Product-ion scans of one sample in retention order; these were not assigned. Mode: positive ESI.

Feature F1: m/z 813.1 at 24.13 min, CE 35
	300.1	36
	391.1	26
	393.0	65
	443.1	46
	511.1	57
	513.2	77
	602.1	999
	602.9	46
	604.1	202
	677.0	65
	698.1	50
	699.0	137
	714.5	49
	718.9	25
	722.0	37
	748.8	22
	766.8	42
	768.2	22
	774.6	22
	775.7	24
	776.4	52
	777.1	96
	780.8	63
	792.0	25
	793.1	88
	794.4	153
	795.1	184
	796.2	42

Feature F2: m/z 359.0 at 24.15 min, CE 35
	175.2	33
	225.1	22
	227.0	28
	245.0	28
	265.1	25
	267.9	47
	269.1	73
	270.0	49
	271.1	49
	274.3	37
	297.0	40
	313.0	26
	313.9	22
	314.9	80
	316.0	24
	317.9	24
	322.3	24
	323.1	74
	325.0	28
	326.9	59
	328.9	20
	330.1	55
	331.1	23
	339.0	45
	340.9	999
	342.1	154
	349.6	25
	359.0	76

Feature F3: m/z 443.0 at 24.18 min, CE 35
	156.0	52
	178.1	27
	200.0	326
	232.0	98
	234.0	28
	265.0	256
	266.0	999
	267.1	22
	308.1	14
	320.1	12
	323.0	157
	334.1	24
	336.1	126
	352.1	16
	355.1	11
	367.1	13
	382.2	12
	383.8	23
	398.0	11
	407.1	14
	408.0	14
	409.9	145
	411.0	26
	423.0	11
	424.0	75
	425.0	141
	426.1	448
	427.1	16

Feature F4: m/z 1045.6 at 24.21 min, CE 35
	472.4	45
	497.3	47
	521.2	100
	566.4	40
	573.4	48
	590.5	37
	741.5	98
	749.5	43
	758.5	266
	810.4	56
	827.7	62
	845.6	57
	930.8	111
	949.8	36
	985.1	83
	997.4	94
	998.5	47
	1001.2	140
	1001.8	259
	1006.7	47
	1008.9	97
	1009.6	89
	1010.6	70
	1015.7	423
	1025.1	66
	1027.0	336
	1027.7	999
	1028.6	426

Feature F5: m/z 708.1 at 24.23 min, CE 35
	288.0	212
	443.1	275
	496.7	77
	497.3	294
	513.0	113
	531.2	381
	562.0	77
	572.1	148
	573.2	152
	593.8	392
	600.7	82
	601.3	236
	613.2	70
	614.1	68
	649.1	136
	663.4	98
	664.3	64
	669.9	97
	672.0	282
	674.2	75
	675.8	216
	677.5	166
	678.5	75
	687.9	132
	689.1	156
	689.9	999
	691.1	605
	692.3	90

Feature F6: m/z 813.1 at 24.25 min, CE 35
	300.1	34
	391.1	39
	393.1	67
	443.1	54
	513.2	61
	602.2	999
	603.1	59
	604.2	207
	666.9	21
	676.8	54
	698.7	168
	714.3	80
	722.2	35
	748.9	27
	753.7	26
	766.6	46
	767.2	39
	768.2	23
	776.2	50
	777.0	93
	778.0	21
	780.8	65
	783.4	21
	792.6	57
	793.4	44
	794.5	126
	795.1	165
	796.0	93

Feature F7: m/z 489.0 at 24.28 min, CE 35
	342.1	42
	360.2	44
	371.0	44
	374.0	41
	375.1	45
	379.8	43
	382.0	130
	393.3	37
	394.9	83
	401.1	202
	426.5	40
	443.2	40
	444.2	45
	445.0	91
	451.2	63
	452.1	35
	452.9	106
	454.3	47
	455.3	51
	455.9	89
	456.8	93
	459.1	107
	461.1	51
	468.2	306
	469.1	569
	470.3	378
	471.1	862
	472.0	999

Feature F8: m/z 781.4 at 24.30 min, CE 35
	389.2	80
	497.8	69
	554.4	70
	563.3	63
	604.0	151
	644.9	159
	666.4	250
	667.0	567
	667.8	97
	685.1	128
	690.0	61
	717.5	999
	721.5	64
	734.8	159
	737.0	108
	742.2	70
	744.0	70
	744.9	479
	745.9	99
	748.7	279
	750.0	65
	751.3	83
	760.9	292
	762.4	349
	763.1	711
	764.0	437
	765.0	88
	766.6	61

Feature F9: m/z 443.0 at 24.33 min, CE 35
	156.0	61
	178.0	31
	183.9	12
	200.0	369
	201.1	13
	232.0	102
	234.1	34
	265.0	290
	266.0	999
	267.1	23
	292.1	22
	323.0	163
	328.0	17
	334.0	19
	336.0	135
	348.0	12
	352.1	15
	366.0	12
	368.9	12
	384.1	25
	407.0	20
	408.1	16
	409.9	138
	411.0	32
	424.0	86
	425.0	156
	426.0	442
	427.1	17

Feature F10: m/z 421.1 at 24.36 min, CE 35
	133.0	10
	178.0	17
	210.1	999
	290.0	28
	306.1	13
	307.0	26
	322.0	46
	323.1	16
	376.3	11
	377.1	37
	378.2	13
	385.1	14
	386.1	18
	387.0	17
	388.2	14
	389.0	18
	402.3	55
	403.1	242
	404.0	314

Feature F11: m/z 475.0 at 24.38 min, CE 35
	178.1	23
	188.0	27
	257.2	41
	258.2	38
	263.9	46
	265.9	207
	295.9	196
	296.9	24
	298.0	79
	338.0	77
	339.0	69
	361.0	23
	365.9	21
	380.5	24
	399.0	40
	401.0	22
	429.0	23
	430.0	62
	430.8	47
	438.9	82
	440.0	38
	442.0	57
	443.1	73
	445.2	23
	455.0	24
	456.2	126
	457.2	569
	458.0	999

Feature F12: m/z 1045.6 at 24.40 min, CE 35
	359.1	38
	521.2	41
	571.3	37
	572.5	40
	636.4	35
	652.6	41
	698.4	48
	741.4	85
	758.5	160
	827.5	48
	845.3	77
	898.4	37
	930.8	86
	967.4	41
	981.4	35
	983.3	43
	985.8	37
	997.5	76
	999.5	41
	1001.6	219
	1009.0	91
	1010.0	128
	1015.6	360
	1025.1	37
	1026.3	64
	1026.9	194
	1027.6	999
	1028.7	343

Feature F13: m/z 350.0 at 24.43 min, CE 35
	266.2	12
	273.9	12
	303.9	18
	304.9	12
	306.0	33
	308.9	16
	312.0	20
	316.9	23
	318.0	999
	330.3	13
	331.8	219
	333.0	18
	336.0	51

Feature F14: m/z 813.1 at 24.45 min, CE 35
	393.1	57
	443.2	46
	511.1	38
	513.2	66
	602.1	999
	603.3	55
	604.2	219
	666.7	23
	676.8	41
	698.5	55
	699.1	87
	714.3	41
	722.2	32
	724.2	16
	746.3	15
	749.4	17
	750.0	21
	752.6	17
	753.8	16
	766.8	18
	768.7	26
	776.7	67
	780.8	69
	782.1	29
	792.9	85
	794.2	45
	795.0	241
	796.2	44

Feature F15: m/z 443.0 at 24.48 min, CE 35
	156.0	65
	178.1	39
	200.0	349
	232.0	108
	234.1	43
	265.1	390
	266.0	999
	267.0	26
	292.1	19
	306.1	17
	308.1	14
	322.9	148
	328.0	14
	334.1	27
	336.1	130
	352.0	23
	355.0	22
	366.9	17
	368.9	16
	380.1	13
	384.1	28
	396.4	15
	398.3	19
	410.0	183
	411.1	35
	424.0	110
	425.0	160
	426.1	471

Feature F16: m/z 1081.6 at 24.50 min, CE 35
	388.3	110
	502.2	166
	575.1	103
	576.3	135
	593.4	174
	641.3	170
	648.4	116
	658.2	129
	659.3	248
	665.4	999
	676.3	316
	677.3	224
	771.3	132
	772.5	410
	780.5	163
	788.8	118
	789.5	458
	790.5	249
	807.5	394
	867.4	473
	900.3	254
	917.6	193
	918.6	195
	1037.5	457
	1046.7	157
	1062.6	117
	1063.5	567
	1064.5	533

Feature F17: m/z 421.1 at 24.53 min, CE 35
	123.9	14
	178.1	32
	210.0	999
	287.8	14
	290.1	19
	290.9	14
	307.1	19
	322.0	33
	322.9	17
	326.9	16
	348.1	10
	375.3	13
	376.4	13
	377.1	26
	379.9	14
	385.1	14
	386.0	20
	389.0	22
	391.1	16
	393.2	13
	402.3	57
	403.0	226
	404.0	416

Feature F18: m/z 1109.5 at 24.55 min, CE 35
	475.3	15
	488.2	28
	571.1	24
	617.2	18
	635.2	93
	640.2	16
	668.3	11
	669.5	36
	686.4	43
	704.1	54
	722.1	22
	732.5	10
	733.5	29
	750.5	40
	753.2	20
	817.2	26
	994.8	27
	1027.5	22
	1028.4	17
	1045.5	999
	1046.9	13
	1064.4	22
	1065.6	21
	1073.2	18
	1090.6	46
	1091.5	102
	1092.5	24

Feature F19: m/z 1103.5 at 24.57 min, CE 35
	514.0	21
	542.2	11
	559.4	173
	687.4	217
	697.4	15
	761.5	11
	801.5	42
	829.2	31
	847.5	14
	913.7	13
	929.6	14
	931.2	107
	957.4	69
	958.5	62
	975.6	999
	988.8	39
	1024.9	11
	1041.5	49
	1059.6	228
	1065.3	12
	1066.6	19
	1067.4	23
	1068.7	13
	1073.3	24
	1082.6	25
	1084.7	43
	1085.5	249
	1086.4	29

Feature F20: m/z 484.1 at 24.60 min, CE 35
	200.1	73
	232.1	90
	273.1	75
	302.2	68
	307.1	70
	323.1	234
	368.1	77
	370.1	113
	375.2	96
	377.1	170
	390.0	95
	391.1	67
	393.1	224
	408.1	60
	424.2	54
	425.0	113
	438.0	67
	440.0	80
	447.9	73
	451.3	105
	451.9	437
	454.4	57
	463.5	111
	464.2	91
	465.3	316
	466.0	999
	467.0	556
	468.0	76

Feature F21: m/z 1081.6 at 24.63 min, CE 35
	502.3	219
	575.3	144
	593.4	342
	659.4	165
	665.6	999
	676.1	404
	677.1	227
	694.3	204
	754.4	151
	771.5	193
	772.5	283
	780.4	150
	788.8	157
	789.4	604
	790.5	273
	807.4	554
	867.3	586
	900.4	172
	917.6	170
	918.6	286
	935.5	169
	966.8	152
	1037.6	441
	1045.0	151
	1046.7	177
	1062.9	303
	1063.7	579
	1064.7	636

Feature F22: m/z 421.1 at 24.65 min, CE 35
	124.0	13
	133.0	12
	178.1	17
	210.0	999
	288.0	16
	290.0	39
	291.0	16
	305.9	24
	307.1	26
	322.0	62
	323.0	21
	327.0	17
	375.1	12
	376.3	24
	377.1	36
	385.0	25
	386.0	20
	387.1	18
	388.0	12
	389.0	31
	393.1	12
	401.0	11
	402.2	50
	403.0	236
	404.0	345
	405.0	11
	420.8	13

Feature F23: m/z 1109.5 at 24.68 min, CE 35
	488.0	17
	571.3	21
	617.1	19
	635.1	122
	640.1	22
	658.2	15
	668.5	13
	669.5	26
	686.4	43
	704.0	45
	732.4	18
	733.5	39
	750.5	46
	753.2	40
	817.2	25
	899.0	13
	994.9	23
	1027.7	22
	1028.6	17
	1043.5	14
	1045.6	999
	1064.6	44
	1065.7	13
	1073.5	21
	1089.3	15
	1090.9	64
	1091.6	89
	1092.4	29

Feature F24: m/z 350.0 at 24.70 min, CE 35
	257.9	10
	266.1	11
	304.1	17
	305.9	19
	308.9	16
	312.0	23
	314.2	10
	318.0	999
	321.1	13
	330.9	23
	331.9	153
	332.9	14
	335.9	48

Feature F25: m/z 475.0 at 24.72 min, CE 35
	178.1	25
	257.3	28
	258.2	29
	264.1	36
	266.0	193
	295.9	180
	297.1	32
	298.0	96
	338.0	136
	339.0	56
	366.0	62
	381.0	25
	382.3	25
	401.0	23
	402.1	26
	403.0	25
	429.1	41
	429.8	104
	430.8	68
	432.0	23
	438.9	84
	440.0	29
	442.0	72
	443.0	90
	455.5	57
	456.4	145
	457.2	604
	458.0	999

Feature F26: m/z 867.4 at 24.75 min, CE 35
	388.4	81
	480.1	113
	548.3	111
	575.4	80
	576.3	130
	593.5	318
	656.1	107
	658.1	87
	665.4	999
	703.4	87
	704.4	146
	752.8	604
	753.8	135
	779.4	92
	796.7	84
	803.7	152
	805.0	95
	820.7	121
	822.9	133
	829.1	134
	830.5	379
	831.3	230
	834.8	111
	846.8	212
	847.7	134
	848.5	367
	849.1	873
	850.0	522

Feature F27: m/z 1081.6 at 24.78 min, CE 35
	502.4	250
	575.3	138
	593.2	364
	641.1	229
	658.1	251
	659.3	353
	665.4	999
	676.2	435
	677.3	321
	744.6	140
	762.4	140
	771.6	204
	772.4	343
	780.5	196
	789.4	975
	790.5	318
	807.3	586
	867.5	669
	900.4	339
	917.4	256
	918.4	275
	966.7	165
	1037.6	635
	1044.6	191
	1046.6	220
	1062.7	370
	1063.7	739
	1064.6	632

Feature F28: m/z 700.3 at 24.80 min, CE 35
	215.1	78
	232.1	912
	347.1	176
	380.1	55
	553.3	62
	554.1	69
	570.5	156
	571.4	519
	572.4	125
	585.4	58
	586.0	177
	594.1	62
	603.8	45
	608.6	48
	640.2	61
	652.5	54
	653.8	63
	656.2	63
	663.5	127
	664.2	247
	668.0	196
	669.0	90
	670.2	88
	680.0	158
	681.2	183
	681.8	403
	682.5	999
	683.8	52

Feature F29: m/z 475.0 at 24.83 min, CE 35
	178.0	37
	258.2	27
	263.5	33
	264.1	33
	265.9	180
	295.9	189
	297.0	27
	298.0	113
	338.0	88
	339.1	48
	366.1	38
	380.8	43
	415.0	20
	429.1	36
	430.1	66
	431.0	66
	438.8	57
	440.0	25
	442.0	57
	443.0	117
	445.1	20
	446.2	23
	454.0	28
	455.0	44
	456.3	162
	457.1	482
	458.0	999
	474.7	24

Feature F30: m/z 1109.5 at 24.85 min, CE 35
	488.1	28
	571.3	23
	617.0	22
	635.2	53
	640.0	14
	658.1	20
	669.2	29
	686.4	44
	704.2	57
	722.2	16
	733.4	36
	750.5	18
	753.3	22
	817.3	29
	994.7	33
	1018.5	18
	1027.6	14
	1028.5	21
	1045.4	999
	1064.7	19
	1065.7	14
	1072.9	48
	1076.6	18
	1078.1	18
	1089.0	15
	1090.6	42
	1091.4	104
	1092.6	18

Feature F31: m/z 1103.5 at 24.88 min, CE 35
	396.5	17
	431.2	17
	559.2	148
	687.5	129
	716.3	18
	801.8	41
	829.4	20
	889.2	20
	913.4	17
	930.6	29
	931.4	107
	957.7	68
	958.5	47
	975.6	999
	988.6	37
	989.4	37
	1041.7	43
	1050.3	19
	1056.9	19
	1059.6	232
	1066.8	60
	1067.9	23
	1073.5	20
	1075.5	20
	1082.9	23
	1084.4	99
	1085.5	317
	1086.5	52

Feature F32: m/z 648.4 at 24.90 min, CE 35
	204.0	106
	219.1	111
	275.2	267
	332.2	100
	374.3	119
	417.3	141
	422.4	750
	445.3	123
	457.2	94
	470.9	102
	474.3	154
	502.4	136
	512.0	233
	534.0	515
	535.2	95
	553.8	98
	574.0	106
	602.0	126
	603.7	190
	609.9	100
	611.9	408
	613.1	187
	615.9	488
	616.9	141
	628.1	359
	629.3	147
	630.0	999
	631.0	483

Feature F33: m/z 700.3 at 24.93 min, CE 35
	215.1	61
	232.2	899
	312.2	57
	330.3	53
	347.2	269
	362.3	50
	380.3	70
	553.3	61
	564.1	80
	570.4	155
	571.4	376
	572.4	71
	585.7	249
	606.0	50
	625.9	63
	637.4	45
	640.4	94
	654.0	77
	655.7	95
	657.0	51
	664.0	523
	667.5	97
	668.1	254
	669.3	97
	679.9	304
	681.8	999
	682.5	842
	684.6	65

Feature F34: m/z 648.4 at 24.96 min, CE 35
	275.2	147
	329.1	74
	374.3	95
	389.1	88
	417.4	101
	422.4	588
	445.3	87
	470.8	70
	474.3	107
	502.3	162
	511.9	226
	533.9	537
	535.0	72
	554.0	98
	554.8	66
	585.0	67
	587.9	88
	601.8	114
	603.7	108
	609.9	78
	611.9	379
	612.8	101
	615.9	464
	616.9	132
	627.9	222
	629.8	999
	630.7	272
	631.3	134

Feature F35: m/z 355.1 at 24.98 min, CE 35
	261.0	12
	266.5	127
	267.1	999
	269.2	19
	280.9	11
	285.0	121
	293.2	15
	294.9	12
	309.1	23
	310.9	69
	312.1	22
	314.1	14
	318.2	14
	319.1	39
	320.1	11
	321.0	19
	323.0	22
	325.2	15
	326.1	13
	327.0	25
	334.9	21
	336.2	66
	337.0	291
	338.0	89
	339.2	30
	355.1	27

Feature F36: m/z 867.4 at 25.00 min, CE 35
	480.0	126
	575.4	122
	576.3	156
	593.2	449
	656.1	186
	665.4	999
	687.4	115
	704.3	212
	721.6	123
	752.8	897
	753.9	105
	795.0	110
	802.6	212
	806.7	139
	817.1	104
	820.9	195
	822.5	628
	823.5	195
	828.9	259
	830.4	239
	831.0	597
	834.9	300
	835.9	127
	847.0	446
	848.6	650
	849.2	790
	849.8	276
	850.5	136

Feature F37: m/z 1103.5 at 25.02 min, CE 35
	385.2	25
	559.3	158
	669.4	21
	687.3	140
	716.3	21
	801.5	41
	829.3	20
	847.4	22
	854.7	32
	913.5	28
	929.4	21
	931.5	120
	957.5	73
	958.7	62
	975.5	999
	988.6	60
	1041.2	19
	1055.2	30
	1059.2	61
	1059.8	215
	1066.9	123
	1067.6	30
	1068.6	36
	1073.4	19
	1083.3	36
	1085.0	218
	1085.8	221
	1086.9	46

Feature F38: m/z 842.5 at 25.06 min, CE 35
	255.1	58
	272.3	41
	306.3	38
	353.2	51
	383.2	40
	421.9	50
	436.2	235
	454.2	103
	472.5	52
	508.3	48
	535.2	154
	553.3	106
	571.4	84
	631.1	76
	672.4	41
	727.9	201
	728.9	36
	744.3	40
	780.5	68
	782.5	35
	796.0	72
	798.6	402
	805.7	106
	806.5	56
	812.4	158
	821.9	72
	823.3	60
	824.6	999

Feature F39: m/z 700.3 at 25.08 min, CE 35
	215.2	32
	232.1	604
	312.0	44
	347.1	128
	380.2	44
	553.3	51
	554.2	35
	563.9	34
	570.5	101
	571.3	232
	572.3	32
	585.8	173
	587.0	40
	604.1	36
	612.0	36
	638.1	34
	640.5	47
	651.3	32
	653.8	73
	654.6	48
	656.0	83
	663.8	268
	664.7	84
	668.0	175
	670.3	43
	679.9	112
	681.0	45
	682.2	999

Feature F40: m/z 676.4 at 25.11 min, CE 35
	258.2	388
	270.0	180
	276.2	265
	373.1	121
	389.2	264
	401.1	150
	466.2	129
	502.3	299
	512.1	160
	530.3	222
	540.0	148
	541.1	142
	561.9	412
	581.9	145
	582.8	151
	629.7	183
	631.7	130
	638.2	143
	640.0	575
	641.2	153
	643.9	582
	645.0	135
	646.2	127
	655.8	276
	657.0	460
	657.7	886
	658.5	999
	659.4	173

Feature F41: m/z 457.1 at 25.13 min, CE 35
	250.1	95
	281.0	32
	330.9	99
	339.0	428
	343.0	30
	345.1	53
	352.0	244
	364.9	95
	366.1	44
	368.1	38
	371.1	30
	383.0	999
	384.9	37
	396.1	55
	401.1	29
	415.0	59
	422.1	41
	423.0	113
	426.1	153
	427.0	269
	428.0	61
	429.3	59
	439.2	40
	440.2	326
	441.2	508
	442.1	407
	444.0	29
	449.1	36

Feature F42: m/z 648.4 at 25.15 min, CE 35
	275.3	180
	374.1	134
	389.1	93
	417.2	116
	422.3	668
	457.2	111
	470.9	94
	474.3	89
	502.1	206
	511.9	355
	533.9	637
	535.5	87
	552.0	87
	553.9	133
	554.9	83
	572.0	94
	601.9	115
	603.0	89
	604.0	148
	605.0	96
	612.0	409
	613.1	172
	615.9	486
	616.9	104
	628.0	440
	629.4	402
	630.1	999
	631.0	377

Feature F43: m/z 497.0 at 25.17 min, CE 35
	287.5	92
	288.1	157
	363.8	199
	378.0	353
	379.1	270
	381.9	191
	383.0	113
	403.0	111
	406.1	125
	420.9	679
	436.9	98
	450.3	93
	451.1	174
	452.0	230
	453.0	233
	457.9	137
	459.0	310
	460.1	250
	460.9	210
	461.9	104
	463.8	724
	464.9	232
	476.0	120
	477.0	161
	478.3	805
	479.1	999
	480.1	214
	487.9	152

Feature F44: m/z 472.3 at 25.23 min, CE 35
	140.1	51
	157.2	26
	158.1	85
	175.1	169
	195.2	15
	212.1	125
	230.2	31
	255.0	999
	256.1	13
	272.2	360
	280.2	63
	324.2	20
	342.3	13
	385.3	24
	393.2	31
	426.2	33
	428.0	20
	430.1	17
	435.7	17
	436.3	41
	437.3	31
	439.9	34
	442.2	163
	453.3	15
	454.2	227
	455.3	90
	462.7	30
	463.6	15

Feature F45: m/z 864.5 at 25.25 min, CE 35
	410.3	36
	459.3	11
	593.4	16
	611.5	11
	664.5	51
	676.4	13
	678.6	10
	690.4	48
	708.5	696
	760.6	31
	785.6	12
	786.5	24
	802.5	87
	804.5	508
	805.6	20
	816.6	11
	820.5	322
	822.5	26
	828.5	69
	829.7	12
	834.2	20
	834.8	44
	844.4	13
	845.9	67
	846.5	999
	847.6	59

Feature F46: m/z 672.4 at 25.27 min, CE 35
	201.1	23
	212.2	45
	255.1	404
	270.2	72
	272.2	146
	288.3	31
	368.3	51
	383.1	44
	385.3	54
	454.3	28
	455.4	26
	472.3	65
	542.7	22
	543.4	82
	558.0	35
	571.4	39
	593.5	52
	610.4	48
	611.5	34
	619.4	37
	628.4	999
	636.2	38
	637.4	83
	638.5	36
	642.4	79
	653.9	100
	654.5	337
	655.5	183

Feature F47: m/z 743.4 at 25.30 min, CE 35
	254.2	46
	255.1	250
	272.1	123
	320.1	195
	337.1	120
	341.0	50
	355.1	35
	368.3	35
	385.3	67
	426.2	40
	436.1	182
	454.3	130
	472.3	94
	571.4	53
	628.9	65
	654.5	42
	664.5	71
	681.5	73
	699.5	520
	701.4	35
	706.7	40
	707.6	66
	708.7	50
	710.8	34
	713.6	94
	724.9	204
	725.6	999
	726.5	131

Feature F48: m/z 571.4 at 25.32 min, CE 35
	175.1	57
	212.1	136
	255.1	712
	272.1	216
	282.2	31
	351.2	42
	354.3	96
	368.1	149
	385.3	67
	454.3	77
	456.8	51
	458.0	92
	472.4	34
	477.0	29
	477.9	49
	525.0	43
	535.2	111
	536.3	54
	538.8	47
	541.3	198
	549.8	46
	550.9	47
	551.9	31
	552.7	131
	553.4	999
	554.4	233
	561.7	122
	562.7	37

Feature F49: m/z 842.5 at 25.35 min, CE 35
	254.1	56
	255.2	132
	272.2	174
	282.1	61
	306.1	52
	320.1	53
	353.1	87
	368.3	70
	385.3	76
	422.2	55
	436.2	472
	454.2	192
	472.3	132
	482.3	59
	508.3	56
	535.3	282
	553.3	231
	571.5	131
	654.5	49
	672.5	61
	780.5	98
	798.5	706
	800.5	50
	806.5	60
	807.5	66
	812.6	238
	824.6	999
	825.5	168

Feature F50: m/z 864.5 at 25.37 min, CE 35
	410.4	28
	593.4	12
	611.5	11
	664.5	44
	676.6	10
	690.4	49
	708.5	655
	749.8	11
	760.6	30
	786.5	22
	802.5	82
	803.8	60
	804.6	427
	805.6	18
	816.5	14
	820.5	300
	822.5	22
	828.5	54
	834.0	11
	834.6	40
	846.5	999
	847.5	71

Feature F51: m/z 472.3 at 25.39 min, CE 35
	140.1	66
	157.1	16
	158.1	102
	175.1	203
	195.1	21
	212.1	133
	230.1	25
	254.2	126
	255.1	999
	272.2	421
	280.1	61
	324.3	28
	385.3	33
	393.3	25
	425.3	18
	426.2	30
	428.1	19
	430.3	30
	436.2	52
	437.3	39
	440.1	21
	442.2	213
	451.8	17
	453.2	24
	454.3	254
	455.3	101
	462.6	41
	463.6	22

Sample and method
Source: Homo sapiens
Mass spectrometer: Thermo LTQ XL
Fraction: gel slice 10
Method: gel loaded with 175ug_Peptide
Material: sweat
Treatment: exercise on treadmill
Sample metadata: chromatography: Reversed phase; Easy-Spray PepMap 50µm x 150µm, 100Å, 2µm
Dataset: The in-gel proteomic characterization of exercise-induced sweat - (part III)
Repository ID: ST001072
